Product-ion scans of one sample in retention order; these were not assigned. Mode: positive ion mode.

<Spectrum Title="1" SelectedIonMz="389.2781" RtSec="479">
<mz>128.1100 133.0590 168.1118 174.0787 191.0187 195.0144 199.1470 201.0643 223.1719 229.1011 235.0866 239.0737 245.1311 261.1304 296.3226 303.2251 343.1931 343.7428 344.1958 361.2004 362.2052 384.2369</mz>
<rel_int>0.128 0.158 0.155 0.152 0.128 0.128 0.161 0.152 0.179 0.137 0.140 0.128 0.128 0.152 0.149 0.137 1.000 0.170 0.325 0.268 0.307 0.143</rel_int>
</Spectrum>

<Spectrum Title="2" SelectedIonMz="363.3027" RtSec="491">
<mz>91.0547 95.0907 105.0712 109.0999 122.0708 123.0797 133.1024 134.1031 137.1372 138.1343 165.1261 179.0876 179.1394 180.1451 195.1030 260.1626 265.2176 289.2045 303.1759 307.2179 343.1077 361.3502</mz>
<rel_int>0.171 0.203 0.179 0.375 0.175 0.191 0.211 0.163 0.171 0.179 0.179 0.203 1.000 0.303 0.183 0.231 0.159 0.203 0.171 0.167 0.175 0.163</rel_int>
</Spectrum>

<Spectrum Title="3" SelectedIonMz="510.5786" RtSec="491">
<mz>104.1056 149.0583 163.1092 167.0679 173.0190 220.9292 258.2752 282.3127 288.8391 288.9033 298.9661 319.1992 321.1259 325.1690 348.2180 369.2168 372.8360 376.3144 426.8569 445.2514 507.3259 508.5451</mz>
<rel_int>0.489 0.625 0.591 0.511 0.500 0.534 0.557 0.931 0.489 0.568 0.579 0.489 0.523 0.613 0.489 0.693 0.545 0.523 0.545 0.625 0.545 1.000</rel_int>
</Spectrum>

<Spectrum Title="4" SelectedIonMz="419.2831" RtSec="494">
<mz>104.1271 121.0617 126.9795 153.0541 154.0524 171.0616 171.0928 178.1279 193.0849 196.0778 198.1597 206.1482 249.1126 251.1133 293.1325 295.1899 304.9017 306.1646 309.1301 359.1866 417.3035 419.2830</mz>
<rel_int>0.328 0.312 0.336 0.375 0.312 0.766 0.336 0.398 0.289 0.406 0.352 0.305 0.414 0.344 0.422 0.289 0.375 0.344 0.516 0.430 0.406 1.000</rel_int>
</Spectrum>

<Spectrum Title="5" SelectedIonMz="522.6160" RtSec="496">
<mz>103.0553 123.1133 202.0701 208.7881 215.0872 242.9760 247.0104 265.1822 293.1376 301.9644 310.8906 317.0659 317.1682 334.1712 363.3319 389.3409 419.2388 433.3295 446.4916 453.2461 477.3862 507.5144</mz>
<rel_int>0.562 0.836 0.630 0.822 0.589 0.658 0.575 0.603 0.658 0.644 0.589 0.616 0.589 0.726 0.589 0.699 0.603 0.644 0.575 1.000 0.754 0.616</rel_int>
</Spectrum>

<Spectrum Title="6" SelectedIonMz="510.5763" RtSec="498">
<mz>149.1270 153.1300 167.0726 167.1020 179.1390 195.0954 213.1047 214.1024 221.0870 231.1396 233.2231 247.2052 283.3088 294.2130 342.2174 452.5233 492.5619 493.5530 507.2650 508.2517 508.5464 508.8846</mz>
<rel_int>0.387 0.377 0.387 0.377 0.585 0.377 0.377 0.490 0.377 0.387 0.406 0.443 0.396 0.387 0.396 0.528 0.736 1.000 0.368 0.443 0.972 0.387</rel_int>
</Spectrum>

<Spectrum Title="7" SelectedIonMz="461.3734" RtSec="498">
<mz>109.0650 121.0815 177.0486 177.1466 210.1801 233.1167 233.1806 235.0932 239.1449 261.1534 273.2196 281.1358 293.1011 308.1497 309.1393 321.2521 389.2518 400.3668 416.1567 443.3505 459.3134 459.3466</mz>
<rel_int>0.585 0.677 0.585 0.692 0.569 0.815 0.769 0.615 0.585 0.631 0.692 0.585 0.661 0.723 0.692 0.569 0.600 0.600 0.708 0.646 1.000 0.877</rel_int>
</Spectrum>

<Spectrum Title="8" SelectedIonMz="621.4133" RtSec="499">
<mz>121.1013 123.0453 179.1444 192.1378 213.0409 239.0189 250.1747 269.0967 275.1643 292.1446 329.2570 337.1627 347.1360 350.3251 352.2351 493.1809 558.5365 563.3466 563.3975 564.3533 604.3934 605.4194</mz>
<rel_int>0.478 0.533 0.533 0.457 0.500 0.468 0.468 0.478 0.478 0.478 0.478 0.533 0.500 0.609 0.794 0.489 0.478 0.631 0.522 1.000 0.468 0.489</rel_int>
</Spectrum>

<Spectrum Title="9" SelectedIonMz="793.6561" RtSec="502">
<mz>89.9208 184.0709 206.1500 220.1686 221.1736 249.1644 250.1781 251.1776 265.1695 266.1715 319.2283 331.2635 361.3433 362.2970 405.2972 406.2233 406.2888 407.3133 408.3115 476.3349 499.7742 604.7715</mz>
<rel_int>0.249 0.870 0.373 0.418 0.802 0.237 1.000 0.480 0.237 0.441 0.243 0.243 0.237 0.503 0.260 0.237 0.322 0.333 0.249 0.237 0.271 0.237</rel_int>
</Spectrum>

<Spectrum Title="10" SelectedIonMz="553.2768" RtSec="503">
<mz>137.0979 163.1478 177.1251 219.2025 223.1244 226.9522 251.1257 275.2528 277.1615 285.1577 297.1422 301.2114 302.6813 307.1752 309.1773 311.1684 313.2081 337.1765 381.1688 391.2761 423.1855 551.3513</mz>
<rel_int>0.695 0.712 0.763 0.729 0.763 0.746 0.712 0.780 0.797 0.746 0.763 1.000 0.746 0.746 0.797 0.729 0.797 0.848 0.695 0.933 0.695 0.848</rel_int>
</Spectrum>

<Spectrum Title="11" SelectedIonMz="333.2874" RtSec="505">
<mz>94.0727 109.0978 119.0898 124.0736 131.0826 135.1124 135.1309 138.0221 147.1235 159.0500 171.1159 175.0594 177.0242 221.0596 268.0845 273.1398 295.1943 297.2137 300.1479 314.1982 315.1974 331.2104</mz>
<rel_int>0.645 0.513 0.421 0.711 0.539 0.526 0.421 0.566 0.592 0.539 0.461 0.395 0.605 0.461 0.579 0.605 0.908 0.408 0.592 0.447 0.447 1.000</rel_int>
</Spectrum>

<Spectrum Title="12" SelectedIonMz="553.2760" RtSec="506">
<mz>105.8890 139.0904 155.1061 164.9241 167.0782 169.1583 184.0518 189.1277 211.0545 237.1475 239.2363 249.1922 255.1818 282.1367 301.2113 317.2748 349.2067 353.1866 419.1819 419.2384 531.8277 551.3540</mz>
<rel_int>0.255 0.267 0.279 0.279 0.279 0.291 0.267 0.273 0.570 0.267 0.279 0.346 0.291 0.255 0.285 0.267 0.267 0.297 1.000 0.261 0.255 0.436</rel_int>
</Spectrum>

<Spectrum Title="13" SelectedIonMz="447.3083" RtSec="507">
<mz>99.0815 151.1457 152.0844 196.0438 203.1635 223.1507 283.1437 287.1401 291.1303 296.1992 313.2041 317.2142 321.2437 333.2692 337.1246 377.2375 378.2435 385.1614 387.2932 396.4854 406.2667 444.4455</mz>
<rel_int>0.766 0.936 0.766 1.000 0.958 0.830 1.000 0.979 0.788 0.936 0.788 0.788 0.808 0.872 0.894 0.872 0.979 0.851 0.830 0.808 0.872 0.808</rel_int>
</Spectrum>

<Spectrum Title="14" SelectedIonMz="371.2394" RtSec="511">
<mz>105.0002 110.9771 123.1245 125.1336 128.9834 135.1218 149.1000 150.1337 177.1595 183.0357 187.1516 197.0739 214.9125 217.1152 229.1313 255.2078 276.1584 282.6893 283.2652 291.1242 299.0666 324.3125</mz>
<rel_int>0.644 0.678 0.627 0.627 0.780 0.780 0.797 1.000 0.746 0.610 0.610 0.627 0.712 0.661 0.661 0.712 0.678 0.865 0.644 0.746 0.678 0.678</rel_int>
</Spectrum>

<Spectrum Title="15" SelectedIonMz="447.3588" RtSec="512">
<mz>95.0850 153.0235 161.1351 189.1661 193.0484 199.1663 217.0415 256.1048 263.1570 273.1462 318.1832 377.2805 378.2863 379.2625 389.1915 389.3100 399.2408 404.2089 407.2504 445.1438 445.2845 445.3270</mz>
<rel_int>0.560 0.600 0.600 0.627 0.667 0.600 0.667 0.640 1.000 0.693 0.680 0.587 0.573 0.640 0.573 0.667 0.640 0.573 0.667 0.867 0.867 0.787</rel_int>
</Spectrum>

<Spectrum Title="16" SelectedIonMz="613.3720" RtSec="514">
<mz>78.9830 114.0593 119.0833 135.1131 155.0888 157.0995 159.0901 159.1152 173.1285 187.1113 199.1130 199.1485 227.0477 247.1449 277.1709 288.1800 349.1957 355.1963 379.2393 535.3195 553.4731 611.3522</mz>
<rel_int>0.439 0.514 0.738 0.785 0.542 0.785 0.645 0.477 0.458 0.720 0.495 0.580 0.458 0.477 0.477 0.458 0.523 0.448 0.654 0.486 0.477 1.000</rel_int>
</Spectrum>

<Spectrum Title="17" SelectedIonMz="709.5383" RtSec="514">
<mz>133.0843 279.1394 309.1278 311.1854 321.1971 322.1613 323.2554 324.1614 325.2805 327.1282 354.1038 362.3423 377.2414 378.2381 379.2473 384.7398 393.2148 405.3488 439.2052 463.3914 503.2859 519.1941</mz>
<rel_int>0.157 0.151 0.181 0.137 0.144 0.134 0.141 0.144 0.134 0.231 0.151 0.171 1.000 0.274 0.134 0.151 0.201 0.137 0.251 0.161 0.137 0.137</rel_int>
</Spectrum>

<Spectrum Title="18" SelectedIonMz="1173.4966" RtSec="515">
<mz>222.1504 293.1518 352.7911 375.3199 398.1011 442.3385 506.3098 576.2663 587.2272 587.4769 588.2303 588.7463 590.2203 591.2410 599.9162 628.8589 751.2899 850.0035 861.8767 905.0124 921.3118 1096.3362</mz>
<rel_int>0.119 0.129 0.084 0.122 0.090 0.106 0.125 0.132 1.000 0.113 0.344 0.119 0.106 0.090 0.087 0.135 0.087 0.087 0.109 0.093 0.129 0.138</rel_int>
</Spectrum>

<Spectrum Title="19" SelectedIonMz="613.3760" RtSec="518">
<mz>95.0888 105.0673 107.0494 145.1022 149.0584 181.1391 226.0982 235.1455 243.1376 245.1307 247.1086 264.1555 273.1626 281.1421 332.2908 367.2385 369.2033 413.2004 443.2280 553.3361 554.3445 611.5035</mz>
<rel_int>0.308 0.401 0.297 0.374 0.445 0.291 0.291 0.352 0.291 0.313 0.390 0.297 0.374 0.434 1.000 0.313 0.368 0.401 0.319 0.417 0.297 0.368</rel_int>
</Spectrum>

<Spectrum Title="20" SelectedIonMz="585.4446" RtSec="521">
<mz>105.0631 107.0855 108.0855 115.0753 147.1181 163.0049 199.1464 233.1824 249.1772 297.1446 323.1762 331.1974 334.3234 337.2156 341.2738 363.1985 383.2727 396.8497 455.9358 512.4083 582.3768 585.4377</mz>
<rel_int>0.457 0.486 0.457 0.428 0.848 0.428 0.448 0.457 0.514 0.428 0.457 0.438 0.438 0.457 0.428 0.438 0.438 0.495 0.438 0.438 0.524 1.000</rel_int>
</Spectrum>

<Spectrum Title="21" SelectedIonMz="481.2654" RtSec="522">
<mz>84.0518 109.1026 123.0360 137.1011 140.9676 170.1850 176.0642 188.0564 189.1607 221.1158 222.1945 229.1851 235.0466 240.2751 256.2928 291.1577 295.1551 425.1870 465.5062 478.3172 478.3837 479.2700</mz>
<rel_int>0.202 0.227 0.236 0.281 0.222 0.217 0.217 0.207 0.222 0.261 0.212 0.256 0.236 0.296 0.212 0.251 0.212 0.365 0.301 0.251 0.207 1.000</rel_int>
</Spectrum>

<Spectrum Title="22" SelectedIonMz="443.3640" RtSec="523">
<mz>109.1027 123.0424 123.1153 123.1307 127.0867 137.1301 149.0923 154.0172 158.9870 161.0566 175.1513 185.0169 209.1618 249.1260 317.2001 375.3263 377.2297 379.1535 440.9901 441.2670 441.3525 441.3632</mz>
<rel_int>0.540 0.648 1.000 0.594 0.635 0.540 0.581 0.784 0.567 0.594 0.703 0.554 0.581 0.581 0.608 0.581 0.581 0.581 0.594 0.540 0.986 0.540</rel_int>
</Spectrum>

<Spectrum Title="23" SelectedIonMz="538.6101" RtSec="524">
<mz>95.0848 151.0918 198.0861 235.1256 236.1277 237.1074 268.2665 270.3232 282.3079 284.3043 341.2444 377.1872 381.7468 391.1922 407.2137 459.2185 462.3459 463.0438 469.3008 520.5978 521.5815 536.6122</mz>
<rel_int>0.166 0.194 0.162 0.190 0.194 0.182 0.166 0.178 0.198 0.170 0.166 0.178 0.190 0.182 0.229 0.182 0.170 0.170 0.166 0.202 0.174 1.000</rel_int>
</Spectrum>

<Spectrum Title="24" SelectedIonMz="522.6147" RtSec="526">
<mz>125.0933 136.0812 137.1303 242.2801 263.1538 277.1776 285.8130 307.2201 312.0673 320.9550 354.7259 363.2978 364.7256 409.2613 429.3240 449.2591 463.2630 481.2426 519.3857 520.2507 520.3212 520.3649</mz>
<rel_int>0.608 0.568 0.649 0.568 0.554 0.581 0.581 0.784 0.554 0.581 0.608 0.689 0.716 0.662 0.554 0.581 0.689 1.000 0.676 0.595 0.595 0.622</rel_int>
</Spectrum>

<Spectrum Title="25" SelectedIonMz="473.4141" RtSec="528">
<mz>116.0533 123.0779 233.0855 253.2492 263.1214 277.1410 277.2039 287.0390 289.2249 292.0718 305.0960 319.0998 320.1068 352.2148 361.1555 361.2367 384.2830 402.2170 405.1923 417.2074 457.2888 471.3095</mz>
<rel_int>1.000 0.393 0.296 0.311 0.363 0.296 0.363 0.341 0.326 0.326 0.326 0.326 0.526 0.452 0.311 0.333 0.370 0.281 0.289 0.281 0.437 0.311</rel_int>
</Spectrum>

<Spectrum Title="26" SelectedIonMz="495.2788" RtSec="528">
<mz>61.9551 95.0811 109.0969 139.0739 147.1135 148.0831 155.1433 156.1365 186.1424 195.0669 214.9178 254.1019 315.2538 333.2693 352.1126 381.2613 399.2725 413.2813 421.3154 430.2852 455.3883 479.2315</mz>
<rel_int>1.000 0.700 0.734 0.717 0.900 0.834 0.767 0.834 0.817 0.634 0.784 0.767 0.667 0.734 0.634 0.900 0.750 0.767 0.634 0.800 0.634 0.717</rel_int>
</Spectrum>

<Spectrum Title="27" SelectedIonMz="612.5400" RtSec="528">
<mz>100.1164 131.0848 135.0452 153.1322 177.1591 185.1356 211.1442 226.9538 257.1537 259.2037 275.1151 275.1673 279.1147 305.2910 313.2039 317.1827 334.2437 335.2603 439.1451 521.4639 609.3521 609.4096</mz>
<rel_int>0.634 0.585 0.585 0.597 1.000 0.707 0.573 0.988 0.561 0.793 0.561 0.573 0.780 0.609 0.597 0.658 0.976 0.841 0.622 0.707 0.609 0.902</rel_int>
</Spectrum>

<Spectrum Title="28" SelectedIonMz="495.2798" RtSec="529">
<mz>125.0933 138.0642 142.0780 147.0628 153.0506 175.0751 179.0211 201.0979 233.1129 237.1782 241.0964 263.1312 297.0524 307.2409 311.9196 318.7942 376.2374 425.4109 431.3495 435.3121 439.2052 493.2916</mz>
<rel_int>0.524 0.488 0.549 0.512 0.488 0.536 0.597 0.622 1.000 0.488 0.622 0.500 0.488 0.731 0.512 0.488 0.524 0.573 0.780 0.549 0.768 0.585</rel_int>
</Spectrum>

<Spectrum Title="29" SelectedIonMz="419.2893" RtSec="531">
<mz>107.0803 123.0360 127.0330 149.0220 150.0906 153.0457 177.1248 221.1721 223.0943 233.1129 265.2146 269.1087 295.1380 317.2077 361.1953 361.2370 375.2772 401.1561 403.3117 416.2587 417.2623 417.3307</mz>
<rel_int>0.567 0.527 0.635 0.554 0.513 0.473 0.513 0.648 0.581 0.500 0.608 0.648 0.608 1.000 0.500 0.662 0.662 0.716 0.500 0.513 0.824 0.554</rel_int>
</Spectrum>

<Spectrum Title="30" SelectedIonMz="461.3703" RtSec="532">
<mz>129.0535 137.0607 237.1144 248.1352 249.1175 275.1704 288.1164 308.2612 315.2298 352.1783 362.2408 375.3178 389.2966 393.1999 397.2716 401.1738 443.3463 446.3664 459.2840 459.3216 459.3498 461.3666</mz>
<rel_int>0.441 0.452 0.419 0.495 0.409 0.462 0.419 0.645 0.452 0.419 0.527 0.559 0.484 0.452 0.484 0.462 0.764 0.419 0.581 0.645 0.774 1.000</rel_int>
</Spectrum>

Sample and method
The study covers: Acropora, Porites
Mass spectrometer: maXis
Method: maXis qTOF positive mode
Setting: Vostok island
Transect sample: E
Material: coral or algae tissue disc
Extract: 70% methanol
Data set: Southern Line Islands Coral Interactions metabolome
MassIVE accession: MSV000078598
